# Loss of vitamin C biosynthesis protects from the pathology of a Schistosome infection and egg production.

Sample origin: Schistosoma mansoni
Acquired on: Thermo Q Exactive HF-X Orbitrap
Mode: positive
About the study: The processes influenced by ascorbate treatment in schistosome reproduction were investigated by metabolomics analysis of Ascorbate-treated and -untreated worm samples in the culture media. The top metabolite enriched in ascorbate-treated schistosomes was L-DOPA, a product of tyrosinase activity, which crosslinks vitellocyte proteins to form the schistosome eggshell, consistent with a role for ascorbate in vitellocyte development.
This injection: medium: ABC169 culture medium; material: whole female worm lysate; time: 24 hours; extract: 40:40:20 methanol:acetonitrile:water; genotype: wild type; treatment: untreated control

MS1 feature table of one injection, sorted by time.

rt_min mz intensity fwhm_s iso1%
10.55 75.100 7.9e4 14 -
10.55 348.069 7.2e4 14 -
10.57 315.079 3.5e5 6 -
10.57 204.153 3.1e5 8 -
10.57 744.587 1.9e5 7 -
10.57 169.133 1.8e5 63 -
10.57 196.868 9.1e4 9 -
10.57 150.112 7.1e4 13 -
10.57 200.127 6.9e4 23 -
10.59 923.397 8.9e4 8 -
10.61 249.071 4.0e5 13 -
10.61 910.047 1.4e5 8 -
10.61 271.053 1.1e5 9 -
10.61 156.064 9.4e4 13 -
10.61 158.081 9.2e4 73 -
10.61 313.175 7.2e4 12 -
10.63 170.092 4.0e5 20 -
10.63 157.073 1.4e5 32 -
10.63 265.111 9.2e4 7 -
10.63 160.901 7.9e4 16 -
10.63 141.065 6.9e4 15 -
10.63 108.044 5.6e4 9 -
10.65 869.141 2.6e5 10 -
10.65 93.044 2.1e5 24 -
10.65 111.074 1.8e5 30 -
10.65 984.697 8.6e4 12 -
10.65 198.000 6.2e4 8 -
10.67 128.953 2.0e5 18 -
10.67 178.122 1.1e5 37 -
10.67 590.424 9.0e4 15 -
10.67 104.992 7.3e4 20 -
10.67 121.064 6.0e4 10 -
10.69 156.041 1.3e5 17 -
10.69 236.148 5.5e4 15 -
10.71 88.076 2.2e6 15 -
10.71 157.080 1.2e6 26 -
10.71 126.102 9.6e4 17 -
10.71 847.286 8.1e4 10 -
10.71 156.089 4.6e4 15 -
10.72 277.031 2.4e5 12 -
10.72 144.927 1.7e5 17 -
10.72 869.085 1.2e5 13 -
10.72 820.918 9.7e4 8 -
10.72 330.072 9.5e4 45 -
10.72 189.073 7.6e4 17 -
10.72 367.065 7.2e4 8 -
10.72 128.081 5.9e4 7 -
10.72 212.039 5.6e4 13 -
10.72 254.236 5.0e4 13 -
10.74 466.012 5.7e5 12 12
10.74 487.994 2.0e5 10 -
10.74 294.057 1.0e5 9 -
10.74 391.283 9.2e4 9 -
10.74 314.987 8.1e4 9 -
10.74 109.101 6.7e4 6 -
10.74 94.929 6.5e4 14 -
10.74 136.075 4.6e4 7 -
10.76 259.021 7.6e5 10 -
10.76 98.984 2.8e5 10 -
10.76 156.040 1.3e5 22 -
10.76 654.058 1.0e5 12 -
10.76 149.071 6.0e4 10 -
10.76 254.085 5.0e4 9 -
10.78 195.112 2.6e5 26 -
10.78 299.013 2.1e5 13 -
10.78 225.399 1.2e5 30 -
10.78 172.152 1.1e5 77 -
10.78 817.897 9.4e4 20 -
10.78 202.107 7.0e4 8 -
10.78 507.026 6.7e4 7 -
10.78 999.649 6.6e4 9 -
10.78 85.028 6.3e4 14 -
10.80 152.056 3.2e5 13 -
10.80 481.986 2.1e5 12 -
10.80 503.967 8.9e4 13 -
10.82 869.263 1.3e5 17 -
10.82 117.102 7.6e4 6 -
10.82 166.051 7.1e4 8 -
10.82 204.086 7.0e4 9 -
10.84 923.401 1.1e5 6 -
10.84 264.010 5.0e4 6 -
10.84 123.080 4.5e4 9 -
10.86 239.105 4.0e5 5 -
10.86 506.943 3.2e5 11 29
10.86 156.079 2.6e5 16 -
10.86 820.746 1.6e5 15 -
10.86 818.080 1.3e5 17 -
10.86 306.075 8.5e4 7 -
10.86 279.092 7.8e4 33 -
10.86 254.168 7.7e4 8 -
10.86 331.044 6.0e4 16 -
10.88 547.970 4.9e5 11 25
10.88 506.956 4.0e5 10 -
10.88 899.586 1.0e5 9 -
10.88 528.925 1.0e5 16 -
10.88 430.087 9.5e4 35 -
10.88 228.231 7.7e4 9 -
10.88 523.970 6.0e4 9 -
10.90 502.000 5.9e5 14 10
10.90 522.930 1.2e5 11 -
